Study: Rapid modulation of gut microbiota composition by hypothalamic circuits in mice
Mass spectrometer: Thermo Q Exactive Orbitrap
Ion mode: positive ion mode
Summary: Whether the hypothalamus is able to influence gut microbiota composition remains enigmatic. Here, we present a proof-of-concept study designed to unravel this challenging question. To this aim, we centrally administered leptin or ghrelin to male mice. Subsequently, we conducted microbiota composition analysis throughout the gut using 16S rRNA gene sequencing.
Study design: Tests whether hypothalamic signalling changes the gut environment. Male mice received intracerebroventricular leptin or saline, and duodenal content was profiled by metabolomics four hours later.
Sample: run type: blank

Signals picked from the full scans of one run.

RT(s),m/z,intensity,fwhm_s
1548,139.1230,1.8e4,38
1551,94.0526,4.4e5,125
1551,95.0635,4.5e4,45
1551,180.0878,2.3e4,22
1551,376.3413,2.2e4,74
1551,65.0262,1.8e4,48
1554,62.0603,2.5e5,13
1554,138.9953,7.4e4,161
1554,197.9799,2.2e4,93
1557,72.0809,2.8e5,55
1557,199.9752,2.7e5,221
1557,83.0802,1.5e5,13
1557,521.5120,6.3e4,209
1557,362.8988,3.2e4,160
1557,198.9783,2.3e4,38
1561,123.0552,5.2e5,19
1561,79.9898,4.7e5,58
1561,90.0884,3.0e4,251
1561,156.1019,2.5e4,61
1561,136.1121,2.4e4,45
1561,378.8729,2.3e4,128
1564,224.0115,1.5e5,209
1564,277.9217,1.3e5,206
1564,520.3321,2.1e4,38
1564,369.2631,2.1e4,22
1564,149.9967,2.0e4,32
1567,60.0811,2.3e5,873
1567,83.0805,1.8e5,45
1567,145.1082,2.3e4,131
1567,190.0198,2.2e4,26
1567,204.0867,2.0e4,26
1567,110.0270,1.9e4,35
1567,73.0842,1.7e4,22
1570,226.9360,4.6e4,234
1570,301.8846,2.9e4,151
1570,274.8657,2.9e4,170
1570,139.0552,2.5e4,74
1570,115.1229,2.3e4,71
1570,283.1033,2.2e4,67
1570,209.1382,2.1e4,32
